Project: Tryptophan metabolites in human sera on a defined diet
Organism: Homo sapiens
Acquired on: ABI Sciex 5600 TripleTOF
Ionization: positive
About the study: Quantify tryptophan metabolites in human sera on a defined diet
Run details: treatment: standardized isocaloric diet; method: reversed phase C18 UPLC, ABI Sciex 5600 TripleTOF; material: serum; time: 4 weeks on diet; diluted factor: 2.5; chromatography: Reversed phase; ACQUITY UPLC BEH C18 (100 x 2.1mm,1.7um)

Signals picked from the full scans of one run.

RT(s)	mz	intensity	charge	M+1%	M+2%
922	235.194	1.1e2	-	-	-
922	313.309	9.4e1	-	-	-
925	331.303	6.1e2	-	-	-
925	491.432	3.0e2	-	-	-
925	180.119	2.8e2	-	-	-
925	293.236	2.1e2	-	-	-
925	488.393	2.1e2	-	-	-
925	313.178	1.8e2	-	-	-
925	419.801	1.8e2	-	-	-
925	335.303	1.7e2	-	-	-
925	300.179	1.7e2	-	-	-
925	419.330	1.6e2	-	-	-
925	257.275	1.5e2	-	-	-
925	392.260	1.3e2	-	-	-
925	421.381	1.3e2	-	-	-
925	355.111	9.6e1	-	-	-
925	310.271	9.0e1	-	-	-
925	450.372	7.1e1	-	-	-
927	111.126	2.5e2	-	-	-
927	221.178	1.1e2	-	-	-
929	383.341	2.1e2	-	-	-
929	395.324	1.6e2	-	-	-
929	445.420	1.5e2	-	-	-
929	379.327	1.1e2	-	-	-
929	261.248	9.9e1	-	-	-
929	366.414	9.1e1	-	-	-
932	406.388	3.5e2	-	-	-
932	490.038	2.3e2	3	123	-
932	380.293	1.5e2	-	-	-
932	402.310	1.3e2	-	-	-
932	188.072	1.0e2	-	-	-
932	497.933	8.2e1	-	-	-
934	378.370	3.2e2	-	-	-
934	364.352	2.7e2	-	-	-
934	430.430	2.5e2	-	-	-
934	342.318	2.2e2	-	-	-
934	403.320	2.2e2	2	53	-
934	487.365	2.2e2	-	-	-
934	424.416	2.2e2	-	-	-
934	322.279	2.0e2	-	-	-
